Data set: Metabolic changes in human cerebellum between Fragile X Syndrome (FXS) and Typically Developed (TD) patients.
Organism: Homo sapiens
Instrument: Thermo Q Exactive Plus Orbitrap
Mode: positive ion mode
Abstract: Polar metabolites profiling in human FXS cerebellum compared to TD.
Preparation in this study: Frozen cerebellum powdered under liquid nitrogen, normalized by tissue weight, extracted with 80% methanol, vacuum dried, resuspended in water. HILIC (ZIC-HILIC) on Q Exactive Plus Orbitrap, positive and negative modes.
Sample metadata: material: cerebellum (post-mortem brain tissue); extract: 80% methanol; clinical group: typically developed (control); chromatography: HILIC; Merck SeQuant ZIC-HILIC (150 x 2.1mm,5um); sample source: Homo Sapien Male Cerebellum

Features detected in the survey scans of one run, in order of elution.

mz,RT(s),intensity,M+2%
183.102,214,2.0e4,-
251.185,214,1.8e4,-
180.138,214,1.7e4,-
796.540,215,3.1e4,-
129.066,215,3.0e4,-
174.112,215,2.9e4,-
73.077,215,2.8e4,-
533.540,215,2.0e4,-
307.997,215,1.7e4,-
107.061,215,1.6e4,-
377.229,217,2.4e4,-
164.107,217,2.0e4,-
173.165,217,1.8e4,-
126.066,218,2.5e4,-
184.170,218,2.2e4,-
211.169,218,1.6e4,-
151.061,220,9.6e4,-
139.050,221,1.5e5,-
134.081,221,4.0e4,-
244.154,221,3.2e4,-
182.009,221,2.6e4,-
131.997,221,2.4e4,-
112.051,221,2.1e4,-
438.378,221,1.5e4,-
121.040,223,1.2e5,-
154.061,223,3.3e4,-
417.314,223,2.0e4,-
152.071,224,5.7e4,-
113.103,224,3.6e4,-
171.142,224,2.8e4,-
107.967,224,2.5e4,-
520.312,224,2.1e4,-
126.103,224,1.7e4,-
124.087,226,4.8e4,-
256.175,226,2.9e4,-
850.783,226,1.7e4,-
78.956,226,1.5e4,-
212.081,227,3.0e4,-
137.107,227,2.6e4,-
208.133,227,2.3e4,-
332.331,227,2.2e4,-
256.263,227,2.1e4,-
193.095,227,2.1e4,-
151.087,227,1.8e4,-
225.123,227,1.7e4,-
377.145,229,5.4e4,-
124.039,229,3.0e4,-
113.103,229,2.9e4,-
444.332,229,2.7e4,-
193.122,229,2.5e4,-
240.142,229,2.1e4,-
82.066,229,1.8e4,-
142.086,230,1.3e5,-
423.260,230,3.8e4,-
134.118,230,3.3e4,-
155.047,230,3.1e4,-
113.112,230,3.1e4,-
290.269,230,2.6e4,-
186.196,230,2.6e4,-
216.123,230,2.3e4,-
140.082,230,2.1e4,-
242.284,230,2.1e4,-
297.242,230,2.0e4,-
253.118,232,3.8e4,-
240.102,232,3.2e4,-
669.621,232,2.6e4,-
881.834,232,2.0e4,-
285.335,232,1.9e4,-
697.652,232,1.9e4,-
98.060,232,1.8e4,-
168.066,233,1.1e5,-
150.055,233,9.5e4,-
283.104,233,4.0e4,-
666.468,233,2.5e4,-
640.587,233,2.2e4,-
209.069,233,2.0e4,-
174.149,233,2.0e4,-
153.091,233,1.8e4,-
233.158,235,5.7e4,-
144.927,235,5.2e4,-
212.118,235,2.1e4,-
180.138,235,2.0e4,-
107.061,235,2.0e4,-
294.145,235,1.8e4,-
796.736,235,1.7e4,-
280.129,236,3.4e4,-
300.202,236,2.8e4,-
417.314,236,2.5e4,-
229.235,236,2.4e4,-
153.102,236,2.2e4,-
838.783,236,2.2e4,-
114.055,236,1.9e4,-
188.038,237,9.3e4,-
247.144,237,4.6e4,-
211.200,237,3.2e4,-
173.165,237,2.7e4,-
188.107,237,2.6e4,-
326.207,237,2.1e4,-
164.092,237,2.0e4,-
156.977,237,1.7e4,-
532.410,237,1.7e4,-
211.169,237,1.6e4,-
312.130,239,7.7e4,-
74.099,239,3.9e4,-
223.119,239,2.7e4,-
188.092,239,2.4e4,-
84.045,239,2.3e4,-
107.967,239,2.3e4,-
167.107,239,2.2e4,-
209.154,239,1.7e4,-
104.037,239,1.6e4,-
113.112,240,3.3e4,-
200.128,240,2.3e4,-
183.102,240,1.8e4,-
150.112,242,1.4e5,-
190.126,242,3.2e4,-
418.379,242,2.1e4,-
388.254,242,2.1e4,-
154.134,243,2.3e4,-
168.102,243,1.8e4,-
236.091,245,5.0e4,-
130.106,245,2.8e4,-
241.180,245,2.7e4,-
152.107,245,2.1e4,-
201.123,245,1.9e4,-
134.081,246,3.1e4,-
190.050,246,2.3e4,-
489.360,246,2.1e4,-
198.185,246,2.1e4,-
156.158,246,2.1e4,-
372.347,246,2.0e4,-
176.143,246,1.9e4,-
181.122,246,1.8e4,-
108.081,246,1.8e4,-
113.104,248,3.5e4,-
214.180,248,2.9e4,-
140.082,248,2.8e4,-
159.157,248,1.9e4,-
215.154,249,9.1e4,-
479.191,249,7.3e4,-
182.009,249,2.4e4,-
163.123,249,2.0e4,-
280.096,249,1.9e4,-
178.053,251,5.2e4,-
144.102,251,2.4e4,-
328.295,251,2.2e4,-
138.055,251,1.9e4,-
126.103,251,1.9e4,-
170.093,251,1.5e4,-
296.135,252,1.4e5,-
269.161,252,9.3e4,-
169.097,252,4.7e4,-
176.038,252,3.5e4,-
269.101,252,2.9e4,-
219.174,252,2.7e4,-
171.084,252,2.6e4,-
639.611,252,1.8e4,-
154.097,252,1.5e4,-
187.108,254,3.9e4,-
150.007,254,3.4e4,-
258.110,254,2.9e4,-
203.102,254,2.7e4,-
302.171,254,2.2e4,-
100.040,254,2.0e4,-
246.134,254,1.8e4,-
200.165,254,1.8e4,-
124.087,255,4.7e4,-
184.133,255,2.2e4,-
198.124,255,1.8e4,-
212.109,256,2.8e4,-
297.242,256,2.6e4,-
183.186,256,2.2e4,-
245.149,256,2.2e4,-
135.025,256,2.1e4,-
148.043,258,3.4e4,-
174.112,258,2.1e4,-
200.128,258,2.0e4,-
260.160,259,1.2e5,-
175.053,259,5.0e4,-
74.095,259,4.9e4,-
93.041,259,3.9e4,-
112.051,259,3.0e4,-
122.077,259,3.0e4,-
83.050,259,2.4e4,-
272.000,259,2.3e4,-
230.973,259,2.3e4,-
229.064,261,9.9e4,-
156.102,261,2.9e4,-
334.172,261,2.7e4,-
247.111,262,6.4e4,-
126.991,262,2.7e4,-
113.112,262,2.5e4,-
308.279,262,2.5e4,-
400.378,262,2.2e4,-
759.221,262,2.2e4,-
236.073,262,2.1e4,-
437.345,262,2.0e4,-
212.103,264,1.0e5,-
274.092,264,8.2e4,-
272.258,264,2.4e4,-
